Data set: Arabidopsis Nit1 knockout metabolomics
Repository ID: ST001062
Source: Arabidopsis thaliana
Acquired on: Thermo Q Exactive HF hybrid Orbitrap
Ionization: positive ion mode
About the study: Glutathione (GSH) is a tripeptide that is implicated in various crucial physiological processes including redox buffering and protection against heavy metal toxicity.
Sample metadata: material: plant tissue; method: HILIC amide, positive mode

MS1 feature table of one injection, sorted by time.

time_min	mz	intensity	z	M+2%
7.87	554.1865	1.6e6	1	-
7.87	365.0852	1.3e6	-	-
7.87	349.1109	1.2e6	1	-
7.87	263.1240	1.2e6	1	-
7.87	269.0746	1.1e6	-	-
7.87	285.0486	1.0e6	-	-
7.88	464.2872	5.8e6	1	4
7.88	236.1131	4.4e6	1	-
7.88	148.0969	3.4e6	1	-
7.88	277.0622	1.6e6	-	-
7.88	120.0656	1.5e6	-	-
7.88	245.1499	1.4e6	1	-
7.88	259.0217	1.2e6	-	-
7.88	249.0373	4.8e6	-	-
7.88	150.0762	3.8e6	-	-
7.88	355.1138	2.7e6	1	-
7.88	482.2646	2.4e6	1	-
7.88	276.1743	1.8e6	-	-
7.88	302.1713	1.7e6	1	-
7.88	300.1081	1.6e6	1	-
7.88	138.0551	1.2e6	-	-
7.89	219.1341	3.2e6	-	-
7.90	292.2022	8.5e6	1	-
7.90	362.0863	2.7e6	1	-
7.90	260.1608	2.0e6	1	-
7.90	200.1032	1.4e6	-	-
7.90	61.0400	1.3e6	-	-
7.90	254.2228	9.7e5	1	-
7.90	129.0547	9.6e5	-	-
7.91	220.1181	8.8e6	1	-
7.91	204.0869	8.3e6	1	-
7.91	247.1290	3.9e6	1	-
7.91	529.2220	2.8e6	1	-
7.91	193.0709	2.6e6	1	-
7.91	425.1769	1.6e6	1	-
7.91	234.0668	1.6e6	1	-
7.91	348.1404	1.5e6	-	-
7.91	305.0846	1.4e6	-	-
7.91	243.0479	1.4e6	1	-
7.91	447.1577	1.0e6	-	-
7.91	112.0996	9.8e5	-	-
7.91	261.1447	3.4e6	1	-
7.91	102.1278	1.2e6	-	-
7.91	230.1865	1.0e6	-	-
7.92	248.1130	6.3e6	1	-
7.92	166.0534	2.3e6	-	-
7.92	230.1025	2.2e6	1	38
7.92	149.0269	1.1e6	-	-
7.93	180.0690	3.5e6	1	-
7.93	115.0867	2.0e6	-	-
7.93	147.0223	1.8e6	-	-
7.93	308.1341	1.1e6	-	-
7.94	100.0758	7.3e6	-	-
7.94	74.0965	3.1e6	-	-
7.94	234.1087	1.2e6	-	-
7.94	293.1710	1.2e6	-	-
7.94	110.0271	1.2e6	-	-
7.95	269.1841	3.9e6	-	-
7.95	235.1113	2.9e6	-	-
7.95	375.1150	2.4e6	-	-
7.95	323.1242	1.9e6	1	-
7.95	212.1031	1.5e6	-	-
7.95	72.0445	1.3e6	-	-
7.96	258.1451	4.0e6	1	-
7.96	136.0927	3.2e6	-	-
7.96	515.2603	2.5e6	1	-
7.96	471.1171	2.2e6	1	-
7.96	233.1132	2.2e6	-	-
7.96	605.2055	2.0e6	1	-
7.96	254.0695	1.0e6	-	-
7.96	388.1816	9.8e5	-	-
7.96	116.0707	5.8e6	-	-
7.96	206.0848	3.4e6	1	-
7.96	553.1437	1.1e6	1	-
7.97	158.0272	5.4e6	-	-
7.97	86.0601	2.7e6	-	-
7.98	303.1379	1.9e6	-	-
7.99	300.1292	3.2e6	1	-
7.99	265.0678	8.0e6	1	9
7.99	116.0707	6.5e6	-	-
7.99	171.0765	4.6e6	-	-
7.99	260.1608	4.0e6	1	-
7.99	436.1453	3.6e6	1	-
7.99	337.1397	3.5e6	1	-
7.99	332.1454	3.3e6	1	-
7.99	304.1771	3.2e6	1	-
7.99	262.1288	3.1e6	1	-
7.99	259.1405	2.6e6	-	-
7.99	357.2135	2.2e6	1	-
7.99	173.0559	2.1e6	-	-
7.99	366.1697	1.7e6	1	-
7.99	258.0975	1.6e6	-	-
7.99	241.0742	1.6e6	-	-
7.99	252.1274	1.3e6	-	-
7.99	345.2135	1.3e6	-	-
7.99	246.1451	1.1e6	-	-
7.99	275.0166	1.0e6	-	-
8.00	198.0875	7.7e6	1	8
8.00	397.1538	3.3e6	1	-
8.00	125.0235	1.2e6	-	-
8.00	326.1087	9.7e5	-	-
8.01	419.1122	2.5e6	1	-
8.01	256.0818	8.0e6	1	-
8.01	407.0778	1.4e6	-	-
8.01	286.1764	1.4e6	-	-
8.01	391.1037	1.4e6	-	-
8.03	180.0868	8.3e6	-	-
8.03	147.0765	4.1e6	1	-
8.03	541.1825	3.3e6	1	16
8.03	203.1028	3.2e6	1	-
8.03	269.1611	1.8e6	-	-
8.03	294.1187	1.4e6	1	-
8.03	319.1004	1.3e6	-	-
8.03	242.0661	1.1e6	-	-
8.03	335.0951	1.1e6	-	-
8.04	295.1295	2.0e6	1	-
8.04	314.1448	1.2e6	-	-
8.04	100.0758	7.3e6	-	-
8.04	357.0695	1.2e6	-	-
8.04	341.0959	1.0e6	-	-
8.05	88.0758	8.0e6	-	-
8.05	184.1810	2.2e6	-	-
8.05	319.1138	1.6e6	1	-
8.05	102.0915	1.4e6	-	-
8.05	122.0813	1.2e6	-	-
8.05	130.0864	9.7e5	-	-
8.06	323.0742	7.7e6	1	6
8.06	205.1185	7.5e6	1	-
8.06	374.1660	6.9e6	1	4
8.06	305.1458	5.9e6	1	-
8.06	349.1146	3.8e6	1	-
8.06	118.0863	3.4e6	-	-
8.06	123.0652	3.0e6	-	-
8.06	285.1184	2.6e6	1	-
8.06	215.1139	2.1e6	-	-
8.06	279.1190	2.0e6	1	13
8.06	294.1548	1.6e6	-	-
8.06	114.0551	1.4e6	-	-
8.06	365.0876	1.2e6	1	-
8.06	372.0838	1.1e6	-	-
8.06	381.0619	1.1e6	1	-
8.06	105.0547	1.1e6	-	-
8.06	388.0580	1.1e6	-	-
8.06	342.1398	9.6e5	-	-
8.06	350.1016	9.6e5	-	-
8.06	87.0442	9.6e5	-	-
8.06	330.1760	1.7e6	1	-
8.06	425.1767	9.6e5	-	-
8.07	212.0225	3.5e6	-	-
8.08	130.0500	8.1e6	1	-
8.08	258.1185	2.6e6	1	-
8.08	192.0690	2.6e6	-	-
8.08	263.0740	2.0e6	-	-
8.08	330.1397	1.7e6	1	14
8.08	225.0429	1.3e6	-	-
8.08	223.0815	1.2e6	-	-
8.08	233.0923	6.3e6	1	-
8.08	280.0852	5.9e6	1	-
8.08	248.1131	3.1e6	1	8
8.08	395.1929	3.0e6	1	-
8.08	228.1709	2.6e6	1	-
8.08	148.0593	2.0e6	-	-
8.08	303.1377	1.8e6	1	11
8.08	192.0868	1.6e6	-	-
8.08	174.0763	1.5e6	-	-
8.08	263.1241	1.4e6	-	-
8.08	325.1431	1.2e6	-	-
8.08	230.1138	1.0e6	-	-
8.09	408.1431	1.7e6	-	-
8.10	112.9999	3.6e6	-	-
8.10	209.0845	1.4e6	-	-
8.10	240.2072	1.3e6	-	-
8.11	74.0601	8.1e6	-	-
8.11	70.0652	6.4e6	-	-
8.11	429.1330	5.6e6	1	-
8.11	83.0604	3.0e6	-	-
8.11	254.0872	1.9e6	-	-
8.11	134.0973	1.9e6	-	-
8.11	454.1858	1.8e6	-	-
8.11	499.1963	1.1e6	-	-
8.12	303.1666	7.2e6	1	-
8.12	287.0699	6.7e6	1	-
8.12	189.1234	5.8e6	1	-
8.12	230.1977	2.8e6	1	-
8.12	404.1766	2.7e6	1	-
8.12	200.1759	2.0e6	-	-
8.12	545.2379	1.7e6	-	-
8.12	467.0888	1.0e6	-	-
8.12	197.0898	5.0e6	-	-
8.12	176.1050	4.2e6	-	-
8.12	213.0638	4.2e6	-	-
8.12	112.0870	3.3e6	-	-
8.12	157.0971	1.2e6	-	-
8.12	174.4737	1.0e6	-	-
8.12	175.7453	9.8e5	-	-
8.13	217.1184	3.7e6	1	-
8.13	158.0813	1.5e6	-	-
8.13	272.1606	1.1e6	-	-
8.13	265.1220	1.1e6	-	-
8.13	177.9741	1.0e6	-	-
8.13	172.3102	1.0e6	-	-
8.14	382.2008	1.6e6	-	-
8.14	121.0626	1.3e6	-	-
8.14	164.0706	3.4e6	-	-
8.14	162.0949	2.8e6	-	-
8.14	249.1083	2.7e6	-	-
8.14	357.2134	2.6e6	1	-
8.14	84.0445	2.3e6	-	-
8.14	222.0798	1.3e6	-	-
8.14	435.0901	1.3e6	-	-
8.14	414.1608	1.1e6	-	-
8.14	369.2137	1.1e6	-	-
8.15	187.1079	4.1e6	-	-
8.15	177.0871	4.0e6	1	-
8.15	306.0488	2.4e6	-	-
8.15	306.1484	1.3e6	-	-
8.15	419.1451	1.1e6	-	-
8.15	329.1345	1.0e6	-	-
8.15	223.0914	1.0e6	-	-
8.16	199.1887	1.2e6	-	-
8.16	236.0741	9.6e5	-	-
8.16	173.0923	6.2e6	1	-
8.16	158.0271	5.3e6	-	-
8.17	100.0758	7.5e6	1	-
8.17	121.0692	7.2e6	-	-
8.18	194.1541	1.3e6	-	-
8.18	277.1034	4.5e6	1	-
8.18	219.0977	4.5e6	1	-
8.18	241.0820	3.0e6	-	-
8.18	184.0719	2.5e6	-	-
8.18	286.0925	2.4e6	1	-
8.18	222.0980	2.1e6	1	-
8.18	319.0960	1.7e6	1	-
8.18	275.0165	1.2e6	-	-
8.18	229.0322	1.2e6	-	-
8.18	245.0061	1.2e6	-	-
8.18	259.0928	9.6e5	-	-
8.19	278.1237	7.2e6	1	-
8.19	349.1722	1.3e6	-	-
8.19	240.2073	1.1e6	-	-
8.19	204.0869	1.1e6	-	-
8.21	247.1291	3.7e6	1	-
8.21	343.1979	9.7e5	-	-
8.21	116.0707	8.2e6	1	-
8.21	90.0551	4.5e6	-	-
8.21	261.1084	1.9e6	1	-
8.21	510.2197	1.4e6	1	-
8.21	71.0493	1.2e6	-	-
8.21	432.2456	1.0e6	-	-
8.22	502.2623	3.5e6	1	-
8.22	527.1668	1.4e6	1	-
8.22	344.0756	1.1e6	-	-
8.24	346.0550	2.2e6	-	-
8.24	76.0394	8.5e6	-	-
8.25	100.0758	7.5e6	-	-
8.25	102.0551	5.1e6	-	-
8.25	74.0965	2.7e6	-	-
8.26	64.0190	5.5e6	-	-
8.26	170.1653	4.4e6	1	-
8.26	64.0201	3.3e6	-	-
8.26	73.0289	1.9e6	-	-
8.26	331.1503	6.1e6	1	-
8.26	245.1610	3.2e6	1	-
8.26	214.0840	1.8e6	-	-
8.26	488.2104	1.4e6	-	-
8.27	388.1352	3.0e6	1	-
8.27	289.1218	1.8e6	-	-
8.27	398.1296	9.6e5	-	-
8.28	125.0710	2.1e6	-	-
8.28	164.0919	1.5e6	-	-
8.28	349.2087	1.5e6	-	-
8.28	370.1645	1.2e6	-	-
8.28	207.0801	1.2e6	-	-
8.28	196.0641	9.6e5	-	-
8.29	176.1050	3.3e6	-	-
8.29	258.1098	2.5e6	-	-
8.29	139.0866	1.8e6	-	-
8.29	131.1292	1.1e6	-	-
8.29	206.1025	8.7e6	1	-
8.29	152.0568	6.2e6	1	-
8.29	312.1305	6.2e6	1	-
8.29	465.2347	1.6e6	-	-
8.29	156.0768	1.5e6	-	-
8.30	127.0390	7.7e6	-	-
8.30	251.1062	4.3e6	-	-
8.30	233.1210	4.0e6	2	-
8.30	176.0919	3.9e6	-	-
8.30	254.1136	3.1e6	-	-
8.30	366.1091	2.1e6	-	-
8.30	517.2242	1.8e6	-	-
8.30	143.0816	1.5e6	-	-
8.30	310.1649	1.0e6	-	-
8.31	256.1020	4.0e6	-	-
8.31	238.0922	2.6e6	-	-
8.32	462.1820	4.7e6	1	-
8.32	400.1452	3.6e6	-	-
8.32	69.0336	3.4e6	-	-
8.32	99.0441	2.7e6	-	-
8.32	274.0923	1.5e6	-	-
8.32	527.1583	1.3e6	-	-
8.32	198.0973	6.1e6	1	-
8.32	263.0876	5.8e6	1	7
8.32	342.1397	3.4e6	1	-
8.32	307.1026	3.3e6	1	-
8.32	358.1347	1.9e6	-	-
8.32	239.0586	1.7e6	-	-
8.32	90.0374	1.7e6	-	-
8.32	168.0656	1.4e6	-	-
8.32	115.0391	1.4e6	-	-
8.32	580.2085	1.3e6	-	-
8.32	271.0814	1.3e6	-	-
8.33	289.0920	8.5e6	1	-
8.33	259.0815	3.9e6	1	-
8.33	90.0356	2.8e6	-	-
8.33	109.0285	1.6e6	-	-
8.33	210.0798	1.2e6	-	-
8.33	330.1397	1.1e6	-	-
8.33	264.1080	1.0e6	-	-
8.33	550.1771	9.7e5	-	-
8.33	284.0977	9.7e5	-	-
8.34	381.0796	8.7e6	1	-
8.34	246.1450	4.9e6	1	-
8.34	234.0974	4.3e6	1	-
8.34	261.1083	3.6e6	1	-
8.34	340.1241	3.3e6	1	-
8.34	252.1443	2.2e6	1	-
8.34	252.1079	2.0e6	-	-
8.35	144.0656	6.6e6	1	-
8.35	116.0707	5.0e6	-	-
8.35	504.1926	4.4e6	1	-
8.35	222.0796	4.0e6	1	-
8.35	263.1240	3.3e6	1	86
8.35	174.0875	3.1e6	-	-
8.35	143.1544	3.0e6	1	-
8.35	98.0601	1.9e6	-	-
8.35	175.1189	1.6e6	-	-
8.35	209.0446	1.2e6	-	-
8.35	726.3818	1.1e6	2	-
8.35	487.1562	9.7e5	-	-
8.35	148.0792	3.0e6	-	-
8.35	128.0707	1.7e6	-	-
8.35	130.0864	1.5e6	-	-
8.37	97.0285	6.5e6	-	-
8.37	466.1195	1.3e6	-	-
8.38	293.1168	7.5e6	-	-
8.38	245.1135	5.8e6	1	-
8.38	195.0687	5.6e6	1	5
8.38	429.0433	4.3e6	1	-
8.38	230.0790	4.2e6	-	-
8.38	275.1352	3.9e6	-	-
8.38	294.1189	3.3e6	1	-
8.38	231.1818	2.9e6	1	-
8.38	178.1076	2.8e6	-	-
8.38	413.0694	2.2e6	-	-
8.38	284.1165	2.1e6	-	-
8.38	157.0609	1.9e6	-	-
8.38	390.1610	1.8e6	1	-
8.38	388.1816	1.7e6	1	-
8.38	228.0539	1.5e6	-	-
8.38	467.1775	1.4e6	1	-
8.38	175.0715	1.4e6	-	-
8.38	220.0818	1.3e6	-	-
8.38	245.1247	1.3e6	-	-
8.38	347.1565	1.1e6	-	-
8.38	230.1138	1.1e6	-	-
8.38	354.0790	1.1e6	1	-
8.38	231.1709	1.1e6	-	-
8.38	258.1815	1.0e6	-	-
8.38	379.1034	1.0e6	-	-
8.38	353.0849	9.7e5	-	-
8.38	315.1288	1.8e6	1	-
8.39	332.1554	7.1e6	1	-
8.39	153.0759	4.4e6	1	13
8.39	117.0547	1.6e6	-	-
8.39	400.1453	1.4e6	-	-
8.40	390.0856	1.7e6	1	-
8.40	337.1108	1.6e6	-	-
8.40	184.1084	1.5e6	-	-
8.40	730.1678	1.5e6	1	-
8.40	150.0763	9.6e5	-	-
8.41	128.0707	3.3e6	-	-
8.41	192.1001	1.9e6	-	-
8.41	250.1117	1.2e6	-	-
8.42	173.0923	5.4e6	1	-
8.42	220.1293	1.7e6	-	-
8.43	88.0758	6.3e6	-	-
8.43	252.1444	4.4e6	1	-
8.43	74.0965	2.8e6	-	-
8.43	118.0864	2.7e6	-	-
8.43	198.0892	2.5e6	-	-
8.43	175.1191	1.1e6	-	-
8.43	192.0868	4.3e6	-	-
8.43	187.1079	3.5e6	-	-
8.44	128.1183	8.2e6	1	-
8.44	100.0758	7.5e6	-	-
8.44	146.1420	6.4e6	1	-
8.44	114.1027	2.7e6	-	-
8.44	72.0809	2.2e6	-	-
8.44	141.0005	1.9e6	-	-
8.44	286.1511	1.3e6	-	-
